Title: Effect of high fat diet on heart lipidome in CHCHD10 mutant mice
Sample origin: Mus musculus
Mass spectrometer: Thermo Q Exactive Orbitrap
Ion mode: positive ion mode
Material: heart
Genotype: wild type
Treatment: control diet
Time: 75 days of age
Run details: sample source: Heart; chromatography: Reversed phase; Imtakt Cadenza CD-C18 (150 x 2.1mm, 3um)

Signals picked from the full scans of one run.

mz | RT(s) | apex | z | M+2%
781.6482 | 1408 | 2.9e6 | 1 | 17
1028.8634 | 1408 | 7.6e5 | 1 | -
986.8150 | 1408 | 7.0e5 | 1 | -
900.8007 | 1408 | 4.6e5 | 1 | -
790.7640 | 1408 | 3.6e5 | - | -
1078.8772 | 1408 | 3.5e5 | - | -
712.6805 | 1408 | 2.7e5 | - | -
830.7218 | 1409 | 1.3e6 | 1 | 20
949.7251 | 1409 | 1.1e6 | 1 | -
904.8035 | 1409 | 5.4e5 | - | -
1015.8512 | 1409 | 4.5e5 | - | -
661.9515 | 1409 | 4.1e5 | - | -
923.7092 | 1409 | 3.6e5 | 1 | -
501.4081 | 1409 | 3.2e5 | - | -
738.0581 | 1409 | 3.2e5 | - | -
1055.8822 | 1409 | 3.1e5 | - | -
965.6973 | 1409 | 3.0e5 | - | -
1020.7995 | 1410 | 4.4e6 | 1 | -
857.7319 | 1410 | 1.2e6 | - | -
804.7068 | 1410 | 1.1e6 | 1 | -
1060.8642 | 1410 | 1.1e6 | 1 | 25
1025.8963 | 1410 | 5.8e5 | 1 | -
872.7425 | 1410 | 5.6e5 | - | -
999.7396 | 1410 | 5.2e5 | - | -
858.7459 | 1410 | 4.5e5 | - | -
515.4241 | 1410 | 3.4e5 | - | -
1010.8509 | 1411 | 1.4e6 | 1 | -
984.8352 | 1411 | 7.0e5 | 1 | -
752.7478 | 1411 | 5.3e5 | 1 | -
973.7237 | 1411 | 3.6e5 | 1 | -
1051.9119 | 1411 | 3.5e5 | - | -
632.5278 | 1412 | 5.8e5 | - | -
708.7217 | 1412 | 5.2e5 | - | -
549.3932 | 1412 | 5.0e5 | - | -
427.2837 | 1412 | 3.9e5 | - | -
874.8214 | 1412 | 3.2e5 | - | -
531.4922 | 1412 | 3.1e5 | - | -
892.7943 | 1414 | 4.5e6 | 1 | 20
936.7784 | 1414 | 3.0e6 | 1 | 28
713.5494 | 1414 | 2.6e6 | 1 | 22
866.7785 | 1414 | 2.4e6 | 1 | -
535.3777 | 1414 | 2.3e6 | 1 | -
603.4399 | 1414 | 2.0e6 | 1 | -
467.3150 | 1414 | 1.9e6 | 1 | -
659.5026 | 1414 | 1.4e6 | 1 | -
455.3149 | 1414 | 1.4e6 | 1 | -
739.5647 | 1414 | 1.2e6 | 1 | -
727.5647 | 1414 | 1.2e6 | 1 | -
523.3776 | 1414 | 1.2e6 | 1 | -
441.2992 | 1414 | 1.1e6 | 1 | -
845.6802 | 1414 | 9.8e5 | 1 | -
807.6266 | 1414 | 7.7e5 | 1 | -
507.3461 | 1414 | 7.7e5 | - | -
387.2522 | 1414 | 5.6e5 | - | -
563.4084 | 1414 | 5.4e5 | - | -
327.3042 | 1414 | 4.9e5 | - | -
481.3307 | 1414 | 4.7e5 | - | -
463.4291 | 1414 | 4.6e5 | - | -
617.4559 | 1414 | 4.6e5 | - | -
643.4717 | 1414 | 4.2e5 | - | -
907.7250 | 1415 | 4.4e6 | 1 | 22
951.7980 | 1415 | 4.1e6 | 1 | -
964.8098 | 1415 | 3.6e6 | 1 | -
781.6116 | 1415 | 2.7e6 | 1 | 15
740.6751 | 1415 | 2.5e6 | 1 | 18
1046.8134 | 1415 | 2.4e6 | 1 | -
671.5021 | 1415 | 2.2e6 | 1 | 20
645.4871 | 1415 | 1.9e6 | 1 | -
577.4248 | 1415 | 1.5e6 | 1 | -
399.2524 | 1415 | 1.4e6 | 1 | -
924.7522 | 1415 | 1.4e6 | - | -
591.4403 | 1415 | 1.3e6 | 1 | -
509.3623 | 1415 | 1.3e6 | 1 | -
901.6459 | 1415 | 1.2e6 | 1 | -
1036.8647 | 1415 | 1.1e6 | 1 | -
831.6628 | 1415 | 7.4e5 | 1 | -
373.2367 | 1415 | 7.2e5 | - | -
767.5964 | 1415 | 5.9e5 | 1 | -
667.6168 | 1415 | 5.8e5 | 1 | -
753.5798 | 1415 | 5.6e5 | 1 | -
545.5077 | 1415 | 5.2e5 | - | -
991.8506 | 1415 | 5.1e5 | - | -
331.1897 | 1415 | 4.9e5 | - | -
660.9519 | 1415 | 4.6e5 | - | -
685.5179 | 1415 | 4.1e5 | - | -
477.4451 | 1415 | 3.8e5 | - | -
413.2683 | 1415 | 3.5e5 | - | -
766.6908 | 1416 | 4.5e6 | 1 | -
804.7786 | 1416 | 8.4e5 | 1 | -
830.7939 | 1416 | 6.8e5 | 1 | -
395.3664 | 1416 | 6.7e5 | - | -
575.4087 | 1416 | 5.3e5 | - | -
1080.8920 | 1416 | 5.0e5 | - | -
944.8214 | 1417 | 1.9e6 | 1 | -
550.5914 | 1417 | 1.6e6 | 1 | -
975.7395 | 1417 | 1.3e6 | 1 | -
932.7686 | 1417 | 1.0e6 | 1 | -
1054.8774 | 1417 | 7.0e5 | - | -
991.7132 | 1417 | 4.3e5 | - | -
927.8179 | 1417 | 4.3e5 | - | -
912.7991 | 1418 | 6.5e5 | - | -
1087.8794 | 1418 | 4.7e5 | - | -
658.6489 | 1418 | 4.7e5 | - | -
823.6777 | 1418 | 4.3e5 | - | -
579.5269 | 1418 | 3.7e5 | - | -
754.6909 | 1420 | 2.4e6 | 1 | 14
865.5531 | 1420 | 2.0e6 | 1 | -
875.7083 | 1420 | 1.4e6 | 1 | -
879.7416 | 1420 | 9.4e5 | - | -
849.6923 | 1420 | 9.0e5 | - | -
885.7608 | 1420 | 8.0e5 | - | -
958.7841 | 1420 | 7.3e5 | 1 | -
914.7765 | 1420 | 6.2e5 | - | -
369.3510 | 1420 | 4.3e5 | - | -
901.7240 | 1421 | 4.9e6 | 1 | -
981.8655 | 1421 | 2.4e6 | - | -
1048.8297 | 1421 | 2.1e6 | 1 | -
917.6974 | 1421 | 1.3e6 | 1 | -
899.7121 | 1421 | 1.3e6 | 1 | -
952.8330 | 1421 | 1.2e6 | 1 | -
1138.8778 | 1421 | 5.5e5 | - | -
1004.8624 | 1422 | 2.1e6 | 1 | -
1001.7570 | 1422 | 9.5e5 | 1 | -
941.6990 | 1422 | 8.9e5 | 1 | -
873.6926 | 1422 | 3.9e5 | - | -
1030.8782 | 1423 | 2.8e6 | 1 | -
1016.8622 | 1423 | 1.7e6 | 1 | -
988.8322 | 1423 | 1.6e6 | 1 | -
409.3823 | 1423 | 9.1e5 | - | -
1043.8807 | 1423 | 5.9e5 | - | -
1040.8607 | 1423 | 5.3e5 | - | -
698.2547 | 1423 | 3.6e5 | - | -
951.7391 | 1424 | 5.3e6 | 1 | -
780.7063 | 1424 | 3.8e6 | 1 | -
925.7240 | 1424 | 3.5e6 | 1 | -
967.7143 | 1424 | 1.6e6 | 1 | -
1066.8250 | 1424 | 4.2e5 | - | -
570.4571 | 1424 | 4.2e5 | - | -
664.9450 | 1424 | 2.7e5 | - | -
832.7375 | 1426 | 2.7e6 | - | -
990.8458 | 1426 | 1.9e6 | 1 | -
792.5528 | 1426 | 1.4e6 | 1 | -
788.6140 | 1426 | 1.2e6 | 1 | -
426.4660 | 1426 | 1.1e6 | 1 | -
835.6022 | 1426 | 1.0e6 | - | -
1056.8924 | 1426 | 1.0e6 | 1 | -
876.7992 | 1426 | 1.0e6 | 1 | -
768.5516 | 1426 | 9.4e5 | - | -
836.6139 | 1426 | 9.0e5 | - | -
811.6017 | 1426 | 8.6e5 | 1 | -
993.7276 | 1426 | 6.9e5 | 1 | -
649.5181 | 1426 | 6.5e5 | - | -
787.6037 | 1426 | 6.3e5 | - | -
851.7887 | 1426 | 6.0e5 | - | -
758.5681 | 1426 | 5.4e5 | - | -
996.8766 | 1426 | 2.7e5 | - | -
858.7530 | 1427 | 3.1e6 | 1 | -
1014.8453 | 1427 | 6.9e5 | - | -
750.5576 | 1427 | 5.7e5 | - | -
1115.8811 | 1427 | 5.2e5 | - | -
1114.8801 | 1427 | 4.4e5 | - | -
806.7219 | 1428 | 4.0e6 | 1 | -
706.6484 | 1428 | 6.8e5 | 1 | -
1074.8457 | 1428 | 5.3e5 | 1 | -
1029.7861 | 1428 | 3.4e5 | - | -
438.3785 | 1428 | 3.2e5 | - | -
884.7686 | 1429 | 3.6e6 | 1 | -
977.7557 | 1429 | 2.0e6 | 1 | -
833.7411 | 1429 | 1.6e6 | - | -
1003.7697 | 1429 | 1.3e6 | 1 | -
923.6911 | 1429 | 9.6e5 | - | -
1042.8775 | 1429 | 9.0e5 | - | -
894.8091 | 1429 | 6.6e5 | 1 | -
1083.9133 | 1429 | 5.5e5 | - | -
908.7686 | 1430 | 2.8e6 | - | -
943.7138 | 1430 | 1.8e6 | - | -
922.8799 | 1430 | 1.5e6 | - | -
920.8241 | 1430 | 1.4e6 | 1 | -
987.8160 | 1430 | 6.9e5 | - | -
1060.8647 | 1430 | 6.5e5 | - | -
995.7395 | 1430 | 4.8e5 | - | -
836.7685 | 1430 | 3.7e5 | - | -
550.6278 | 1430 | 3.5e5 | - | -
934.7841 | 1432 | 3.3e6 | 1 | -
960.7996 | 1432 | 1.9e6 | 1 | -
799.6767 | 1432 | 4.3e5 | - | -
979.7709 | 1433 | 2.2e6 | 1 | -
1050.8447 | 1433 | 1.8e6 | 1 | -
970.7329 | 1433 | 1.2e6 | - | -
946.8370 | 1433 | 1.1e6 | 1 | -
888.8005 | 1433 | 1.0e6 | - | -
832.8096 | 1433 | 9.1e5 | - | -
1090.8780 | 1433 | 8.8e5 | - | -
825.6927 | 1433 | 8.7e5 | - | -
549.4873 | 1433 | 7.4e5 | - | -
573.4871 | 1433 | 7.4e5 | - | -
858.8255 | 1433 | 7.4e5 | 1 | -
903.8124 | 1433 | 6.8e5 | - | -
1038.8791 | 1433 | 5.8e5 | - | -
930.8454 | 1434 | 3.1e6 | 1 | -
851.7087 | 1434 | 2.3e6 | 1 | -
916.8326 | 1434 | 1.8e6 | 1 | -
904.8298 | 1434 | 1.3e6 | - | -
893.5829 | 1434 | 1.0e6 | - | -
986.8147 | 1434 | 1.0e6 | - | -
878.8150 | 1434 | 7.1e5 | - | -
523.4716 | 1434 | 3.8e5 | - | -
919.7146 | 1435 | 2.8e6 | 1 | -
890.8153 | 1435 | 1.0e6 | - | -
768.6647 | 1436 | 3.3e6 | - | -
881.7576 | 1436 | 3.1e6 | 1 | -
969.7298 | 1436 | 1.8e6 | - | -
893.6987 | 1436 | 1.5e6 | 1 | -
578.6228 | 1436 | 3.8e5 | - | -
852.7990 | 1436 | 3.7e5 | - | -
1032.8932 | 1438 | 4.4e6 | 1 | -
954.8450 | 1438 | 3.4e6 | 1 | -
1018.8778 | 1438 | 2.8e6 | 1 | -
769.6679 | 1438 | 2.7e6 | - | -
575.5028 | 1438 | 2.3e6 | 1 | -
944.7165 | 1438 | 1.1e6 | - | -
547.4715 | 1438 | 8.1e5 | - | -
783.7259 | 1439 | 2.7e6 | 1 | -
1058.9075 | 1439 | 1.4e6 | 1 | -
855.7407 | 1439 | 1.1e6 | - | -
1044.8919 | 1440 | 8.3e5 | - | -
661.9516 | 1440 | 4.4e5 | - | -
992.8623 | 1441 | 4.0e6 | 1 | -
782.7222 | 1442 | 4.8e6 | - | -
815.7811 | 1442 | 8.0e5 | - | -
1062.8795 | 1442 | 6.5e5 | - | -
750.5574 | 1442 | 3.2e5 | - | -
980.8623 | 1444 | 3.4e6 | - | -
1005.7854 | 1444 | 1.1e6 | 1 | -
409.3826 | 1444 | 8.1e5 | - | -
1034.9090 | 1445 | 4.8e6 | 1 | -
1020.8929 | 1445 | 2.9e6 | 1 | -
945.7279 | 1445 | 2.4e6 | 1 | -
933.7895 | 1445 | 1.0e6 | - | -
632.5273 | 1445 | 5.6e5 | - | -
994.8772 | 1446 | 5.3e6 | 1 | -
967.8501 | 1446 | 2.5e6 | - | -
904.7747 | 1446 | 1.7e6 | - | -
971.7426 | 1446 | 1.4e6 | 1 | -
988.8299 | 1446 | 1.3e6 | - | -
925.8993 | 1446 | 1.3e6 | - | -
651.5333 | 1446 | 8.7e5 | - | -
1060.9234 | 1447 | 1.2e6 | 1 | -
936.7996 | 1448 | 4.6e6 | 1 | -
962.8152 | 1448 | 4.4e6 | 1 | -
981.7851 | 1448 | 2.7e6 | - | -
1052.8613 | 1448 | 2.1e6 | 1 | -
1092.8930 | 1448 | 1.7e6 | 1 | -
860.8421 | 1448 | 1.3e6 | - | -
768.5515 | 1448 | 8.6e5 | - | -
871.8450 | 1450 | 3.0e6 | 1 | -
523.4719 | 1451 | 3.1e6 | 1 | -
885.8600 | 1451 | 2.8e6 | 1 | -
856.8098 | 1451 | 2.4e6 | 1 | -
549.4874 | 1451 | 1.5e6 | 1 | -
603.5340 | 1452 | 4.8e6 | 1 | -
883.7728 | 1452 | 3.1e6 | 1 | -
875.7165 | 1452 | 1.6e6 | - | -
906.8467 | 1452 | 1.5e6 | 1 | -
760.5843 | 1452 | 1.5e6 | - | -
918.8457 | 1453 | 4.5e6 | 1 | -
930.8450 | 1453 | 4.5e6 | 1 | -
577.5188 | 1453 | 4.3e6 | 1 | -
575.5026 | 1453 | 4.2e6 | 1 | -
921.7286 | 1453 | 4.1e6 | 1 | 24
982.7906 | 1453 | 1.6e6 | - | -
569.5398 | 1453 | 6.3e5 | - | -
942.8463 | 1454 | 4.7e6 | 1 | -
901.8948 | 1454 | 3.6e6 | - | -
853.7252 | 1454 | 2.8e6 | 1 | -
866.8163 | 1454 | 6.0e5 | - | -
895.7150 | 1456 | 2.4e6 | 1 | -
857.7594 | 1456 | 1.8e6 | 1 | -
909.7896 | 1456 | 1.5e6 | - | -
892.8293 | 1456 | 1.4e6 | - | -
996.8922 | 1457 | 4.0e6 | 1 | -
939.8178 | 1457 | 4.0e6 | - | -
1054.8776 | 1458 | 1.7e6 | - | -
964.8300 | 1459 | 4.4e6 | 1 | -
1036.9237 | 1459 | 3.4e6 | 1 | -
810.5998 | 1459 | 1.1e6 | - | -
606.6542 | 1459 | 1.0e6 | 1 | -
1007.8011 | 1459 | 7.3e5 | - | -
388.3416 | 1459 | 6.9e5 | - | -
932.7684 | 1460 | 4.3e6 | - | -
1022.9075 | 1460 | 2.6e6 | 1 | -
947.7440 | 1460 | 1.7e6 | 1 | -
788.6131 | 1460 | 6.3e5 | - | -
990.7334 | 1460 | 5.0e5 | - | -
1048.9252 | 1462 | 1.1e6 | - | -
1055.8811 | 1462 | 1.1e6 | - | -
935.8126 | 1462 | 9.6e5 | - | -
1064.8945 | 1462 | 4.4e5 | - | -
932.8086 | 1463 | 1.8e6 | - | -
990.8457 | 1463 | 1.6e6 | 1 | -
1062.9411 | 1463 | 1.2e6 | 1 | -
532.4108 | 1463 | 7.8e5 | - | -
894.7555 | 1463 | 7.6e5 | - | -
835.6036 | 1463 | 5.6e5 | - | -
983.8019 | 1464 | 2.6e6 | 1 | 25
856.7742 | 1464 | 6.8e5 | - | -
999.7749 | 1464 | 6.4e5 | 1 | -
906.7898 | 1465 | 4.5e6 | 1 | -
973.7584 | 1465 | 1.4e6 | 1 | -
1017.8675 | 1465 | 4.3e5 | - | -
839.7844 | 1465 | 4.2e5 | - | -
793.5556 | 1465 | 4.2e5 | - | -
880.7760 | 1467 | 2.0e6 | - | -
765.5757 | 1467 | 7.7e5 | - | -
1010.8219 | 1467 | 7.4e5 | - | -
688.6023 | 1468 | 9.6e5 | - | -
883.7581 | 1469 | 2.2e6 | - | -
880.7154 | 1469 | 5.2e5 | - | -
1030.8760 | 1470 | 4.6e6 | 1 | -
858.7878 | 1470 | 2.1e6 | 1 | -
630.5531 | 1470 | 9.9e5 | - | -
934.8214 | 1471 | 5.2e6 | 1 | -
919.8495 | 1471 | 3.2e6 | - | -
933.8648 | 1471 | 3.2e6 | - | -
923.7445 | 1471 | 3.2e6 | 1 | -
949.7586 | 1471 | 1.4e6 | 1 | -
631.5641 | 1471 | 5.5e5 | - | -
998.9077 | 1473 | 3.9e6 | 1 | -
897.7288 | 1473 | 3.0e6 | 1 | 24
903.7457 | 1473 | 2.2e6 | - | -
885.7945 | 1473 | 1.8e6 | - | -
855.7390 | 1474 | 4.8e6 | 1 | -
966.8452 | 1474 | 4.0e6 | 1 | -
551.5027 | 1474 | 3.4e6 | 1 | -
629.5490 | 1474 | 1.5e6 | - | -
871.7149 | 1474 | 9.9e5 | 1 | -
574.5916 | 1474 | 9.1e5 | - | -
925.7531 | 1475 | 1.1e6 | - | -
1025.9298 | 1475 | 1.0e6 | - | -
913.7606 | 1475 | 9.2e5 | - | -
606.5528 | 1475 | 9.1e5 | - | -
893.8315 | 1476 | 1.4e6 | 1 | -
1056.8914 | 1476 | 1.1e6 | 1 | -
1040.8950 | 1476 | 6.4e5 | - | -
934.7861 | 1477 | 3.1e6 | - | -
961.8449 | 1477 | 7.8e5 | - | -
992.7483 | 1477 | 6.3e5 | - | -
1024.9249 | 1479 | 1.3e6 | - | -
976.7798 | 1479 | 6.6e5 | - | -
847.7575 | 1479 | 5.9e5 | - | -
719.5722 | 1479 | 4.4e5 | - | -
796.6306 | 1479 | 4.3e5 | - | -
786.6002 | 1479 | 4.0e5 | - | -
959.8014 | 1480 | 4.5e6 | 1 | -
992.8606 | 1480 | 2.1e6 | 1 | -
632.5270 | 1480 | 6.8e5 | - | -
1050.9398 | 1480 | 5.9e5 | - | -
676.9990 | 1480 | 4.8e5 | - | -
829.7262 | 1480 | 4.6e5 | - | -
664.6018 | 1480 | 4.2e5 | - | -
836.6138 | 1480 | 3.3e5 | - | -
985.8178 | 1481 | 2.6e6 | 1 | -
879.7424 | 1481 | 6.5e5 | - | -
820.7372 | 1481 | 5.5e5 | 1 | -
975.8195 | 1481 | 4.9e5 | - | -
998.8151 | 1481 | 4.9e5 | - | -
627.5335 | 1481 | 3.4e5 | - | -
782.7226 | 1481 | 3.0e5 | - | -
884.8045 | 1482 | 5.0e6 | 1 | -
1038.9382 | 1482 | 1.9e6 | 1 | -
975.7742 | 1482 | 9.2e5 | - | -
915.7753 | 1482 | 7.2e5 | 1 | -
906.7598 | 1482 | 5.4e5 | - | -
863.7882 | 1482 | 4.6e5 | - | -
954.7458 | 1482 | 4.3e5 | - | -
761.5879 | 1482 | 3.7e5 | - | -
625.5184 | 1482 | 3.6e5 | - | -
794.5660 | 1482 | 3.2e5 | - | -
758.5690 | 1482 | 2.7e5 | - | -
1121.9962 | 1482 | 2.6e5 | - | -
838.7841 | 1483 | 4.5e6 | 1 | 22
858.7897 | 1483 | 2.2e6 | 1 | -
921.7858 | 1483 | 1.3e6 | - | -
895.7696 | 1483 | 1.1e6 | - | -
1064.9559 | 1483 | 9.8e5 | 1 | -
832.7747 | 1483 | 9.2e5 | 1 | -
1018.8764 | 1483 | 9.2e5 | 1 | -
1011.8347 | 1483 | 7.7e5 | 1 | -
1011.9124 | 1483 | 5.7e5 | - | -
1051.9426 | 1483 | 5.5e5 | - | -
870.7557 | 1483 | 5.4e5 | 1 | -
1001.7883 | 1483 | 4.6e5 | 1 | -
843.7418 | 1483 | 4.1e5 | 1 | -
973.8118 | 1483 | 3.9e5 | - | -
1090.9729 | 1483 | 3.4e5 | 1 | -
793.5558 | 1483 | 3.2e5 | - | -
896.8073 | 1483 | 2.7e5 | - | -
1032.8923 | 1485 | 3.7e6 | - | -
815.6736 | 1485 | 3.6e5 | - | -
1089.9009 | 1485 | 3.0e5 | - | -
